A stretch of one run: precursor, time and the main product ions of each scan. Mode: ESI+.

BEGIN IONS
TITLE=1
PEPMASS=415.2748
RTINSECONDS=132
119.0858 3
295.1951 100
313.2052 4
355.2163 25
415.2807 28
END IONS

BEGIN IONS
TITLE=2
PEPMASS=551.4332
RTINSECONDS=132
119.0855 7
120.0887 4
295.1945 100
313.1998 3
533.2797 2
534.2875 33
551.4316 79
END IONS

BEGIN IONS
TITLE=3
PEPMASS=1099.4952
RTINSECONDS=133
546.3393 3
546.3610 3
569.2280 100
971.0563 2
1039.4026 3
1039.6438 4
1099.5112 2
END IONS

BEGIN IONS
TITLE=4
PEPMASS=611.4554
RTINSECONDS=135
184.0730 8
279.2298 2
280.2348 3
295.1923 27
506.3588 4
524.3707 100
551.4334 27
558.4630 5
576.4708 11
594.4805 11
END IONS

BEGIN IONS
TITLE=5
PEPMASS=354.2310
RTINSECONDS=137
88.1109 13
103.0748 13
210.1250 5
216.1353 5
253.1139 15
295.1924 100
298.1237 6
312.1828 21
313.1994 6
354.2336 27
END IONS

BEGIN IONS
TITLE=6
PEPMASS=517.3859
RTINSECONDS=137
223.0526 3
237.1424 9
239.1575 4
241.1933 2
271.2027 3
321.2365 4
349.0575 3
405.1252 12
461.1888 39
517.3823 100
END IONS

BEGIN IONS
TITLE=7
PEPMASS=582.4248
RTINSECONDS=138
104.1080 2
184.0732 11
506.3600 7
524.3702 100
582.4214 14
END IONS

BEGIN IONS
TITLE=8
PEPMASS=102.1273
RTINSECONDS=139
53.0045 1
57.0739 1
58.0692 2
60.0480 48
60.0843 32
74.0986 1
102.1295 100
END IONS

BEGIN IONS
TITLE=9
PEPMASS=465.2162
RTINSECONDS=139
197.0751 6
220.1233 34
223.1465 19
225.0670 11
235.1472 95
237.1586 16
281.1065 11
313.1376 8
331.1458 100
361.2018 9
END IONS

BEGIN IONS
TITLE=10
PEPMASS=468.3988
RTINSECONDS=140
133.0861 5
215.1738 5
283.1737 32
391.3573 19
397.3425 9
405.3747 18
415.3589 78
433.3680 76
451.3791 49
468.3936 100
END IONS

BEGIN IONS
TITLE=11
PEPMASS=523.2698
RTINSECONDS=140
59.0626 14
184.0718 5
403.2124 25
463.2254 8
469.4090 6
487.4107 5
505.4033 3
505.4312 10
506.3722 2
523.2748 100
END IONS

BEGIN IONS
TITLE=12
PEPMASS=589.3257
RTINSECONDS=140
59.0630 19
531.2781 1
546.3522 3
547.3635 1
587.5730 1
589.3269 100
END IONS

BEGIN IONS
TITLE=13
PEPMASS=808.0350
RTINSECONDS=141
104.1083 2
487.2787 20
543.3357 2
546.3531 100
547.3616 2
808.0327 33
END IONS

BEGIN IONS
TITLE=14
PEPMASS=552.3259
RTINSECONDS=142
88.1128 21
119.0845 2
184.0719 5
235.1490 2
331.1469 3
449.2586 2
455.1381 3
511.1980 5
535.2940 6
552.3248 100
END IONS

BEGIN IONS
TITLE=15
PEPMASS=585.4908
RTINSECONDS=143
89.0610 15
133.0860 30
134.0891 8
177.1121 18
178.1151 6
220.1779 8
371.2284 88
372.2314 100
527.3811 16
568.4529 32
END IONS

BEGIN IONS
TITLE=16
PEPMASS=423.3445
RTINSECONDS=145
282.1635 11
321.2103 28
322.2145 100
340.2208 6
363.2386 7
382.2364 7
382.2572 4
405.3534 5
405.3744 4
423.3468 63
END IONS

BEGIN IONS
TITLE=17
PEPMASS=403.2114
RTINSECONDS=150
129.0497 2
147.0724 4
211.0952 6
321.2108 20
343.2019 11
344.1813 3
362.2076 4
362.2363 1
385.3049 4
403.2126 100
END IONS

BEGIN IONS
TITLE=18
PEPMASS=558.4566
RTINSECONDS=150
225.1893 7
251.2099 7
261.2130 6
373.2281 5
505.4331 5
523.4363 11
523.4656 6
541.3519 9
541.4343 19
558.4624 100
END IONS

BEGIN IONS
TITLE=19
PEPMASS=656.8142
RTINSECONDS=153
525.1784 7
527.1865 7
581.2389 29
582.2439 10
583.2444 38
637.3051 77
639.3109 100
640.3151 10
654.3328 13
656.8094 26
END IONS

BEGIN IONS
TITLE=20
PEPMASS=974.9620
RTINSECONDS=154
581.2384 14
637.3035 100
638.3034 13
639.3069 9
640.3137 6
654.3293 23
655.3300 4
659.2861 76
660.2908 4
974.9577 97
END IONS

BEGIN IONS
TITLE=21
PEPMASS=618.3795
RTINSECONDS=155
88.1134 38
119.0855 1
337.2346 1
339.2477 1
340.2590 1
531.2742 7
616.3849 1
618.3782 100
END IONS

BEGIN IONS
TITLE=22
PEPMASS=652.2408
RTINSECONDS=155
184.0750 4
553.3663 3
579.2369 8
592.4716 9
635.2923 100
635.4021 3
643.3160 5
645.3329 4
END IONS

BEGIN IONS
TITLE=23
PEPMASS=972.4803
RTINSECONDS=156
525.1792 3
581.2426 17
637.3053 100
638.3107 4
654.3326 34
972.4822 28
END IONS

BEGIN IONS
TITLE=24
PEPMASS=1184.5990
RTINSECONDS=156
119.0854 3
397.2014 6
411.1807 3
531.2740 100
548.3002 11
637.3049 7
654.3309 3
1184.5964 46
END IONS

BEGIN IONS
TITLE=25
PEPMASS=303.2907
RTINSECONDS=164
88.1144 68
89.0542 32
89.1178 24
102.1297 34
107.0709 100
138.9687 15
158.0548 21
220.1071 63
268.1819 28
273.1242 14
END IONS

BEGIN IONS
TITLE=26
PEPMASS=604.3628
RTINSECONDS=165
74.0977 18
88.1146 1
119.0875 3
323.2759 2
397.1976 2
411.1936 1
517.2981 2
531.2728 15
531.3112 1
604.3615 100
END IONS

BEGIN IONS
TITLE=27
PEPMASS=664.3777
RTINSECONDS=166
58.0699 9
88.1135 16
116.1062 12
133.0938 5
134.1201 6
184.0726 100
531.2772 15
601.4700 9
647.2312 8
647.3587 7
END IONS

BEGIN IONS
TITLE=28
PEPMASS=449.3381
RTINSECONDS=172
59.0627 100
88.1121 3
348.1964 4
354.9553 4
366.2182 12
385.3579 6
413.3515 4
414.3191 4
431.3468 23
431.4160 4
END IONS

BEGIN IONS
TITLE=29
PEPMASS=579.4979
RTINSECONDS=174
59.0631 4
119.0835 3
185.1171 5
279.2325 3
519.2635 4
534.2838 10
543.4634 4
543.4943 5
561.4899 40
579.4897 100
END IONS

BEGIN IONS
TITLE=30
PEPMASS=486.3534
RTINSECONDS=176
88.1127 31
100.1142 1
101.1170 1
399.2567 5
407.9624 2
423.3807 4
451.4348 2
468.4055 2
469.3744 1
486.3606 100
END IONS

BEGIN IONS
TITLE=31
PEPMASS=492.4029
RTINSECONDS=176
102.1283 100
251.0379 6
251.0491 9
307.1079 21
363.1711 57
419.2325 37
457.3732 8
475.2981 74
475.3740 10
492.4033 62
END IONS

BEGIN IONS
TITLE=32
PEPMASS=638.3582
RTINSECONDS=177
88.1097 12
526.1896 33
553.2546 100
578.3545 14
581.2444 18
582.2477 75
585.4737 31
603.4949 13
621.3256 13
638.3610 54
END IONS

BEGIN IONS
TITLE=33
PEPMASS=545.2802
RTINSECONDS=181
165.0292 3
183.0410 13
229.0023 31
379.1091 11
435.1697 100
545.2811 49
END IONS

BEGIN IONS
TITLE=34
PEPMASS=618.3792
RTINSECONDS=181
88.0782 1
88.1134 48
337.2280 1
531.2695 3
618.3781 100
END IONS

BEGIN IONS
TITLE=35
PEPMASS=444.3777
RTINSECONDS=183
59.0616 47
310.2053 25
315.1797 32
324.2321 67
324.2523 32
381.3752 62
384.2471 36
409.3711 68
427.3062 74
444.3756 100
END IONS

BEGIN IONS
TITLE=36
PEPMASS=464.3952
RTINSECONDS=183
74.0971 11
88.1134 5
89.0610 5
133.0872 10
171.1366 3
265.1603 3
405.2259 4
429.0894 3
446.3973 9
464.3903 100
END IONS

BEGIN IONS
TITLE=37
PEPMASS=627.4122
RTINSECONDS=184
163.1134 2
167.0698 2
203.1408 2
219.1739 80
434.3715 6
505.1722 3
567.2526 2
610.3991 12
610.4827 2
627.4186 100
END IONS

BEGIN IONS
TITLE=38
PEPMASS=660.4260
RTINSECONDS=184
88.1125 11
184.0723 2
369.2286 1
573.3301 3
597.3686 3
600.3476 2
600.4392 3
624.4667 3
625.4579 2
660.4241 100
END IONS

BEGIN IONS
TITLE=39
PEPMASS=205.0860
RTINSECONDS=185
84.9980 54
118.0932 42
127.9527 96
162.1300 66
163.9637 100
170.9656 68
175.1183 34
187.1141 71
187.9960 54
188.0976 36
END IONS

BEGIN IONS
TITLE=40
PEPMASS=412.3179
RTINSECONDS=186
88.1137 4
100.1143 6
275.2581 19
330.2409 7
351.3100 16
352.3116 100
359.3282 4
377.3470 7
395.3478 9
395.3970 5
END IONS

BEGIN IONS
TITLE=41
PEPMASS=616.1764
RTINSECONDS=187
281.2467 3
282.2529 2
317.2697 2
442.2148 1
498.2837 1
557.1662 10
581.5070 3
598.5119 1
599.5076 3
616.1752 100
END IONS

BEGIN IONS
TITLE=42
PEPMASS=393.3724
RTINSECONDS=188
113.1339 4
149.0230 49
150.0263 39
151.0280 23
167.0329 6
169.0445 4
280.1622 6
351.1503 4
351.3081 10
352.3121 100
END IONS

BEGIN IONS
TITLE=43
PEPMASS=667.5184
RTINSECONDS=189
309.2083 19
323.2259 27
341.2365 1
383.2482 4
607.4950 30
667.5177 100
END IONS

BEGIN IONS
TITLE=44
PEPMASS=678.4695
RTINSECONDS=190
184.0742 15
334.3287 9
351.3027 1
460.1689 2
617.1780 2
618.1824 11
618.4482 1
642.4639 1
661.5257 1
678.4651 100
END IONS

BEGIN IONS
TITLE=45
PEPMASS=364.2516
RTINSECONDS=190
253.2542 7
254.2525 6
255.2591 14
273.2705 5
323.2266 47
327.2875 6
328.2956 5
329.2947 100
347.3058 79
364.2477 6
END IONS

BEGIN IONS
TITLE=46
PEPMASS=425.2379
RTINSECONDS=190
80.9490 20
323.2256 35
324.2304 100
343.1950 9
365.2529 5
367.2801 32
384.2225 4
384.2485 7
384.2879 6
425.2365 53
END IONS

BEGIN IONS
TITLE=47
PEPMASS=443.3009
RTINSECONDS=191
309.2102 24
323.2262 100
341.2382 3
383.2498 20
END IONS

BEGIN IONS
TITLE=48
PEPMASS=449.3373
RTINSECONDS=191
59.0633 39
104.9925 3
315.2318 2
361.0943 3
367.2838 45
389.2610 15
414.3205 2
414.3387 2
432.3320 3
449.3353 100
END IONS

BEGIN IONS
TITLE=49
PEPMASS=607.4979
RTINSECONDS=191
323.2255 100
431.3963 3
607.4968 85
END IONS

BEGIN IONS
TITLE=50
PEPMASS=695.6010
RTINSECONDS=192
350.3027 13
351.3075 100
367.2806 2
368.2855 2
580.5371 3
695.5985 32
END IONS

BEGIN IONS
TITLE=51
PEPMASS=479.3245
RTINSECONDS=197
59.0630 6
88.1132 100
89.1162 24
479.3248 20
END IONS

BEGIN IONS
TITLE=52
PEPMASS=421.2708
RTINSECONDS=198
113.0011 20
169.0258 65
256.9585 5
257.0004 6
313.9995 7
386.3317 7
386.3438 5
403.3548 5
404.3477 10
421.2712 100
END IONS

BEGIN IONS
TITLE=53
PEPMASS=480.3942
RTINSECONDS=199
59.0632 2
88.1128 75
89.1168 30
90.1214 3
338.2009 2
417.3689 6
427.3612 2
439.3156 2
445.3695 6
480.3955 100
END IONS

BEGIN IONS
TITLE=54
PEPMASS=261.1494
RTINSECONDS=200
98.9753 100
99.9760 14
140.0029 31
141.0048 29
156.9123 13
158.9907 13
159.0294 14
159.9982 35
160.0364 46
261.1484 59
END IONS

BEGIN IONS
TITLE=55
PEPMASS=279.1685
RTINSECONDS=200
88.1121 54
98.9755 68
149.0231 100
158.9959 47
159.0327 37
201.0458 57
205.0852 13
219.0178 10
219.0518 18
219.0887 8
END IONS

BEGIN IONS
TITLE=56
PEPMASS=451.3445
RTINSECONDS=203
59.0629 100
60.0840 54
368.1789 19
368.2357 19
392.2819 84
409.2623 20
415.3494 20
416.3523 57
433.3454 46
433.3983 51
END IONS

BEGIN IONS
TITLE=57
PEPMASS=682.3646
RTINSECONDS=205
59.0623 5
119.0832 5
133.0638 5
411.1781 5
531.2717 18
619.4328 4
637.2737 4
637.3314 11
665.3488 30
682.3654 100
END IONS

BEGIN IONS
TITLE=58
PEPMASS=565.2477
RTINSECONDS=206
173.0822 3
215.1391 3
223.0512 11
279.1093 11
397.0536 4
453.1268 14
509.1823 26
521.2319 4
547.4297 4
565.2471 100
END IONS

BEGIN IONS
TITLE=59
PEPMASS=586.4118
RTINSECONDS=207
102.1291 3
119.0866 16
135.0791 6
279.2362 4
281.1364 4
289.2488 7
353.2195 3
435.3109 10
569.3800 100
586.4167 79
END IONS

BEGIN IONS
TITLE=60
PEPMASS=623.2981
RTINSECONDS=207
59.0614 6
88.1138 2
184.0733 1
233.0794 7
413.2621 4
563.2093 1
563.2253 4
563.3970 3
605.4478 2
623.3022 100
END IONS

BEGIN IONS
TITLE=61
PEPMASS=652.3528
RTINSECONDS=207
88.1139 15
261.1059 3
413.2622 1
413.2748 3
592.2686 1
635.1943 1
635.2888 2
635.3533 2
635.3828 2
652.3501 100
END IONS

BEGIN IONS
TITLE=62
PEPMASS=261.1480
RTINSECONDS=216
98.9757 100
99.9769 48
140.0029 49
141.0034 22
159.0261 18
159.0363 27
160.0376 51
178.0592 19
201.0284 52
201.0704 36
END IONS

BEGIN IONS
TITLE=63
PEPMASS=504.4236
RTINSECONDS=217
133.0735 5
149.0235 12
164.0860 5
337.2073 6
385.2609 5
391.2870 14
428.3658 100
446.3524 5
446.3763 24
469.3439 9
END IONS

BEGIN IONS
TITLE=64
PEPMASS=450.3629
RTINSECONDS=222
59.0635 100
60.0668 10
60.0839 25
133.0869 4
149.0219 9
151.1006 7
279.1475 5
347.3173 38
391.2806 18
433.3860 8
END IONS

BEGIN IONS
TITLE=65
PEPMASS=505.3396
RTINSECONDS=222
59.0628 8
88.1114 5
115.0846 5
133.0629 10
392.2793 13
447.3776 6
487.4138 7
488.2939 8
503.8033 7
505.3435 100
END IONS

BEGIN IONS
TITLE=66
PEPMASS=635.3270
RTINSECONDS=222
163.1117 4
219.1743 3
271.2065 2
279.1132 2
335.1766 2
467.1383 8
523.1976 15
579.2469 5
579.2656 13
635.3282 100
END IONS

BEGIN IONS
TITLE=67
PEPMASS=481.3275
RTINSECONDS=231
88.1134 100
89.1165 50
90.1208 13
327.2883 36
329.2748 10
330.2696 14
413.2659 26
463.3874 15
464.4095 11
481.3228 14
END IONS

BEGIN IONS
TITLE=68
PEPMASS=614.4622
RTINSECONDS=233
133.0627 4
177.0909 30
224.1721 4
279.2322 3
281.2493 4
415.2458 5
555.1587 4
579.4973 5
597.5016 7
614.4630 100
END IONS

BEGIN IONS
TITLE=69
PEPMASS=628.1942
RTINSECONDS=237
223.0630 28
266.9986 24
281.0512 16
341.0157 18
355.0695 85
371.1011 100
429.0811 20
445.1164 38
611.2979 38
628.1959 83
END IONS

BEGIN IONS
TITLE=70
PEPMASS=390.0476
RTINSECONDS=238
88.1104 17
89.0575 17
111.0418 19
133.0928 34
197.2256 33
341.2939 33
348.9902 22
349.0548 33
355.2415 43
373.3196 100
END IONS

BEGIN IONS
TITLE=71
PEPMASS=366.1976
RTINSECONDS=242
88.1129 46
181.0640 3
201.0454 11
223.1074 7
279.0927 100
282.1830 3
324.1930 6
331.2502 3
349.2958 4
366.2009 46
END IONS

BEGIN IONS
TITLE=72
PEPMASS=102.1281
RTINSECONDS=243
58.0688 2
60.0478 47
60.0842 34
74.1001 2
102.1293 100
END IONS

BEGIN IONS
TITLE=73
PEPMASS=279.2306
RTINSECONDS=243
88.1127 32
98.9762 56
149.0224 100
158.9965 39
159.0324 31
201.0465 40
205.0859 7
219.0173 6
219.0522 12
219.0897 10
END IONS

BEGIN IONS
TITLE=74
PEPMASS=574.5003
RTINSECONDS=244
184.1472 4
297.2794 4
335.3292 4
401.4158 14
419.4254 40
437.4339 93
465.4318 49
521.4527 16
539.4605 43
557.4723 100
END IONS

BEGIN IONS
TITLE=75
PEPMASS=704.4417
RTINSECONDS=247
88.1129 4
244.9948 3
395.1023 1
451.1636 15
486.2585 1
507.2269 13
528.4606 1
617.3325 11
619.4050 3
704.4366 100
END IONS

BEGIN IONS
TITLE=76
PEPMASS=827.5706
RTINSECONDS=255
100.1120 4
184.0748 4
391.2844 3
413.2613 5
436.3403 10
437.1953 8
437.3425 9
664.3499 5
767.4661 26
827.5792 100
END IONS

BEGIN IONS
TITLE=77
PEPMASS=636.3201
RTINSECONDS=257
589.2831 8
619.2941 100
636.3210 17
END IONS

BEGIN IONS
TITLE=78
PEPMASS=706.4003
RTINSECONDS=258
88.1133 10
184.0744 14
185.0794 4
316.1970 3
413.2641 6
602.4684 3
621.4093 10
689.4440 2
689.4773 8
706.3985 100
END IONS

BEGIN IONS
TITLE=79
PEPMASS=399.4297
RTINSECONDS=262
88.1127 100
101.0961 8
102.1305 7
199.0725 54
243.1045 9
299.1614 91
312.2002 10
338.9647 9
381.3160 28
399.4302 35
END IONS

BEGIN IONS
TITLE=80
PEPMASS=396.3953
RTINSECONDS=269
59.0637 100
88.1118 4
321.3105 3
337.1902 3
338.3299 3
351.3493 8
379.3343 2
396.3946 95
END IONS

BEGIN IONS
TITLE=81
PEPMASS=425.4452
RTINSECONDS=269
88.0785 3
88.1135 100
102.1279 4
239.1516 3
240.1560 3
338.2116 2
425.4479 30
END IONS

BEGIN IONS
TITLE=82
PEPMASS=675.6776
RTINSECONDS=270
184.0738 100
185.0764 35
186.0765 16
303.3050 2
321.3169 9
338.3418 95
557.1659 6
616.1734 6
657.5132 3
675.6750 45
END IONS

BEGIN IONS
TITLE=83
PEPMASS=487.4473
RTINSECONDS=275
59.0635 42
88.1102 38
97.0773 83
427.2439 95
427.2684 12
469.3608 100
487.4471 89
END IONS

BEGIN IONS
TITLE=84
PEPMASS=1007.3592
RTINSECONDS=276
479.0765 3
895.2320 31
951.2925 24
1007.3588 100
END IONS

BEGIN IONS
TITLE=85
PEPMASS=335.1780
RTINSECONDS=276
149.0235 26
213.1626 9
215.1425 10
223.0460 9
243.1732 15
271.2062 31
279.1165 15
281.1357 10
283.1443 10
335.1762 100
END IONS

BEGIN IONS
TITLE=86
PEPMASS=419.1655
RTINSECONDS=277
57.0726 12
71.0876 32
85.1033 17
127.1483 28
149.0237 85
167.0344 7
275.1633 28
293.1756 21
337.1797 9
419.1649 100
END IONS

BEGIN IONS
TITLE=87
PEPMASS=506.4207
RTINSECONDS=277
88.1126 81
116.1453 7
321.0333 12
377.0945 9
386.3001 3
433.1483 7
489.2099 10
489.3014 14
489.3217 5
506.4226 100
END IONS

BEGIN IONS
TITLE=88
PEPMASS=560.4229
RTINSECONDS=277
88.1119 21
165.0907 1
560.4245 100
END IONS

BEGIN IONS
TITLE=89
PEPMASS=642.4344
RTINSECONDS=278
456.1322 3
457.1292 2
512.1951 8
513.1936 9
568.2573 4
569.2581 11
624.3226 3
625.3215 100
625.4059 2
642.4299 3
END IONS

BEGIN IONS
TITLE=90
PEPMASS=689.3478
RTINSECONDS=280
69.0462 15
184.0723 3
621.3075 5
627.3253 1
628.3076 3
628.3308 1
629.3210 23
647.3358 1
671.5433 1
689.3496 100
END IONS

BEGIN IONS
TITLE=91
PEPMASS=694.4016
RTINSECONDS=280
74.0980 11
184.0739 2
509.1847 1
565.2445 1
579.5346 11
621.3093 10
694.3983 100
END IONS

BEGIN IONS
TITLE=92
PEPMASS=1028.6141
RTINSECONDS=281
391.2840 2
509.1837 5
565.2452 8
621.3096 100
638.3365 36
1028.6067 13
END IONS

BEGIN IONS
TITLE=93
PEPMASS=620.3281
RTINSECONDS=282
335.1772 21
415.1402 50
453.1283 17
509.1837 100
525.2151 93
537.2642 17
555.2669 47
565.2494 90
585.3129 16
605.2745 31
END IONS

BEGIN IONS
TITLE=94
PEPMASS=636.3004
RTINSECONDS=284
265.0999 4
337.1538 12
451.1132 3
589.2756 2
589.3122 3
619.2960 100
621.3089 5
END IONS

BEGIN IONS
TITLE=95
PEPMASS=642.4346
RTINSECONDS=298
105.0719 10
385.2829 4
385.3022 4
505.3529 12
601.4501 7
607.4229 4
625.3276 4
625.4108 100
625.4719 7
642.4383 69
END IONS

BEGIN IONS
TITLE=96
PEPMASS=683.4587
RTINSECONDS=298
59.0637 47
280.1267 31
293.1772 14
293.2103 16
413.2580 13
510.1939 37
511.1869 23
623.3195 100
623.4350 48
623.4634 30
END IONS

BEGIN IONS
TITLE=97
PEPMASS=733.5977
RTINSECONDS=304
184.0725 28
675.5416 100
733.5945 18
END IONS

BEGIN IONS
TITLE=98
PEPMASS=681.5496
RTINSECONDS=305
184.0707 1
335.1733 1
468.4740 2
474.4624 1
498.4834 12
509.1847 3
565.2592 1
621.3057 11
622.4763 27
681.5469 100
END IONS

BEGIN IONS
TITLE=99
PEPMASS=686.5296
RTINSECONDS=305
184.0732 25
492.4750 3
514.4572 22
638.4462 31
675.5391 100
676.5486 4
686.5263 29
END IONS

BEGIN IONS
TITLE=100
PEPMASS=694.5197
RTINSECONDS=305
74.1015 1
280.2600 1
448.7930 2
474.4662 7
492.4779 6
579.5310 22
628.4139 1
664.9777 7
692.3075 1
694.5156 100
END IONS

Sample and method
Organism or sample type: Homo sapiens
Clinical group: healthy control
Treatment: peak exercise
Method: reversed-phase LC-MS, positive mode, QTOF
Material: plasma
Title: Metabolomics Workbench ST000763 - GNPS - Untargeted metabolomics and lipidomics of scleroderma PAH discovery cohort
